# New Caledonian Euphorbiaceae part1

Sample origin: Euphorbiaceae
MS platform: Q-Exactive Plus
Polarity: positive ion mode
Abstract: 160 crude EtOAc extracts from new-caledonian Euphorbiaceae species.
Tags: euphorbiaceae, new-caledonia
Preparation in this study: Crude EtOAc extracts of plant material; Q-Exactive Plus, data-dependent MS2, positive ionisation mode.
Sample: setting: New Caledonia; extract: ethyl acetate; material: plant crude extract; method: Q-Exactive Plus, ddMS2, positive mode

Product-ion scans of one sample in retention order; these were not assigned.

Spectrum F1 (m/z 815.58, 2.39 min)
154.181 (7), 354.391 (6), 364.225 (6), 815.582 (999)

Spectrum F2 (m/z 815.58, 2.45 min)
192.921 (7), 195.241 (7), 229.184 (8), 230.210 (8), 413.309 (8), 598.288 (8), 815.580 (999)

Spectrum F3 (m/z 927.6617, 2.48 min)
927.661 (999)

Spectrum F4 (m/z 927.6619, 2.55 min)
927.661 (999)

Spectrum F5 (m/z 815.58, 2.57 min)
230.922 (6), 243.903 (9), 287.009 (8), 312.793 (6), 325.179 (7), 370.266 (9), 392.672 (8), 415.347 (7), 571.487 (8), 815.580 (999)

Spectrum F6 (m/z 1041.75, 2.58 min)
1040.745 (883), 1041.748 (999)

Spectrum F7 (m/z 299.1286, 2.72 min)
67.019 (999), 69.034 (209), 95.050 (172), 97.065 (184), 105.070 (194), 119.086 (197), 147.080 (310), 157.101 (178), 169.101 (244), 175.076 (438), 179.086 (190), 185.096 (316), 197.133 (192), 211.112 (252), 225.128 (429), 235.111 (214), 237.128 (176), 253.122 (658), 255.138 (358), 271.133 (361), 281.117 (290), 299.128 (470)

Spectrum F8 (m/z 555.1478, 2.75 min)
114.091 (37), 385.125 (999), 386.128 (86), 555.148 (453)

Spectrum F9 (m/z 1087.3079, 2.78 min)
385.127 (633), 386.130 (51), 555.149 (999), 556.153 (121)

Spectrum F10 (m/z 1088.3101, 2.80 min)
385.127 (651), 386.130 (162), 555.149 (999), 556.153 (389), 557.153 (42)

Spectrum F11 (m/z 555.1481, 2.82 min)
114.092 (112), 153.018 (48), 341.135 (35), 385.126 (999), 555.148 (483)

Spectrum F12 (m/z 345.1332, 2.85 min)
69.034 (363), 95.050 (378), 97.029 (501), 121.065 (523), 147.080 (765), 157.065 (315), 159.080 (537), 173.060 (469), 175.075 (999), 185.059 (486), 185.096 (532), 193.086 (322), 197.096 (354), 203.070 (518), 207.117 (329), 211.111 (406), 213.091 (429), 225.127 (582), 235.112 (388), 253.122 (664), 263.106 (314), 281.117 (434)

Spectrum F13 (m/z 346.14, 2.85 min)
95.049 (482), 109.065 (441), 121.065 (598), 131.085 (445), 147.080 (890), 157.101 (441), 159.080 (688), 173.060 (919), 175.075 (999), 185.059 (979), 185.096 (529), 197.096 (507), 203.070 (518), 207.117 (447), 211.111 (585), 225.127 (694), 235.111 (539), 237.127 (461), 239.106 (440), 253.122 (827), 263.106 (612), 281.117 (578)

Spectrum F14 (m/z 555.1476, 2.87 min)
114.091 (63), 341.133 (62), 385.126 (999), 386.130 (113), 403.139 (33), 437.307 (33), 555.147 (598)

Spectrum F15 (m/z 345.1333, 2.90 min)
69.034 (333), 95.049 (345), 97.029 (361), 121.065 (543), 131.086 (329), 137.060 (389), 147.080 (739), 157.065 (326), 159.080 (426), 173.060 (413), 175.075 (999), 185.060 (522), 185.096 (443), 187.075 (313), 203.070 (470), 211.111 (371), 213.091 (461), 225.127 (536), 235.112 (387), 253.122 (634), 263.107 (338), 281.118 (381)

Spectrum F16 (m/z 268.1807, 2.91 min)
74.097 (999), 175.123 (132), 195.091 (460), 268.180 (151)

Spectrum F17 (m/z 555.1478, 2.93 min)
74.082 (74), 76.984 (65), 79.106 (62), 88.949 (81), 94.074 (64), 101.061 (64), 114.092 (124), 237.077 (65), 270.006 (65), 294.831 (65), 321.745 (77), 333.815 (67), 385.126 (999), 555.152 (655)

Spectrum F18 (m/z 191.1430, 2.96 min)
69.034 (202), 69.070 (108), 71.050 (98), 81.070 (103), 95.086 (133), 105.070 (120), 107.086 (436), 109.065 (90), 109.101 (431), 119.086 (95), 121.101 (392), 123.080 (106), 131.085 (290), 133.101 (999), 135.080 (280), 145.101 (147), 147.117 (136), 149.096 (112), 149.132 (301), 158.108 (94), 173.132 (554), 191.143 (813)

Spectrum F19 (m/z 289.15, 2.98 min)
94.065 (105), 195.091 (999), 196.095 (199), 289.152 (199)

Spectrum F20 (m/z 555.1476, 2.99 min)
69.974 (110), 94.950 (104), 114.091 (160), 287.198 (114), 385.124 (999), 463.504 (118), 550.090 (121), 555.143 (237)

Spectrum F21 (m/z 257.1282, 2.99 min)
122.060 (139), 138.092 (41), 160.075 (38), 164.070 (176), 174.092 (43), 184.112 (163), 197.083 (108), 200.094 (156), 201.138 (113), 202.122 (162), 212.107 (374), 213.066 (105), 227.081 (62), 228.089 (561), 229.099 (367), 229.133 (999), 230.117 (314), 230.136 (67), 234.950 (54), 240.101 (44), 242.104 (706), 257.129 (427)

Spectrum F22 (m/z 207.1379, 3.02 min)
55.055 (93), 69.034 (228), 71.050 (138), 105.070 (66), 107.086 (76), 109.065 (99), 115.964 (74), 119.085 (76), 121.065 (425), 121.101 (95), 123.080 (121), 133.065 (239), 135.080 (53), 137.096 (208), 147.117 (69), 149.096 (89), 163.111 (999), 164.115 (72), 165.127 (61), 184.969 (165), 189.127 (96), 207.137 (166)

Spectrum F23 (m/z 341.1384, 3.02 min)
114.091 (262), 137.060 (999), 175.075 (285), 187.075 (351), 189.090 (212), 211.075 (148), 217.085 (129), 231.081 (149), 239.070 (271), 248.083 (112), 256.073 (111), 263.106 (354), 270.088 (259), 271.096 (368), 276.077 (109), 279.102 (196), 283.096 (147), 291.101 (741), 292.106 (95), 296.102 (94), 308.104 (124), 323.128 (102)

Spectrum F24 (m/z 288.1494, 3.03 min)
94.065 (101), 195.091 (999), 196.095 (64), 288.149 (619)

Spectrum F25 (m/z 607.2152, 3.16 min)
119.059 (35), 131.138 (35), 309.760 (36), 395.108 (211), 410.132 (999), 411.136 (82), 607.214 (81)

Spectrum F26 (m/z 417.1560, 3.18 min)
98.097 (240), 149.020 (27), 167.070 (417), 169.812 (28), 173.059 (69), 181.049 (193), 181.998 (30), 182.153 (102), 191.069 (121), 236.011 (29), 325.043 (33), 417.156 (999)

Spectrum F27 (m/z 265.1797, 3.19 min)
64.931 (49), 64.935 (108), 95.086 (139), 107.085 (86), 109.101 (86), 119.085 (219), 121.101 (145), 133.101 (364), 135.116 (77), 145.101 (100), 147.116 (91), 149.096 (94), 159.116 (111), 161.096 (46), 177.090 (65), 187.147 (111), 201.164 (188), 211.147 (73), 219.173 (130), 229.157 (103), 247.169 (188), 265.179 (999)

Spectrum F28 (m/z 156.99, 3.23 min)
53.940 (88), 72.937 (50), 74.938 (348), 78.997 (94), 92.948 (84), 97.008 (217), 106.992 (493), 110.071 (67), 113.964 (53), 114.966 (45), 115.964 (999), 125.002 (663), 126.955 (123), 133.950 (61), 133.974 (197), 142.077 (41), 144.966 (40)

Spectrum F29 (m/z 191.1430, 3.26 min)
61.011 (144), 71.050 (155), 95.086 (160), 105.070 (197), 105.963 (188), 107.086 (547), 109.101 (388), 121.065 (142), 121.101 (480), 123.080 (143), 131.085 (275), 133.101 (316), 135.080 (177), 135.117 (157), 145.101 (187), 147.117 (324), 149.096 (138), 149.132 (228), 150.951 (150), 163.028 (83), 173.132 (542), 191.143 (999)

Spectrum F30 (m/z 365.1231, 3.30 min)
67.055 (51), 85.065 (82), 203.035 (36), 219.028 (43), 230.020 (51), 233.044 (135), 248.031 (473), 263.054 (999)
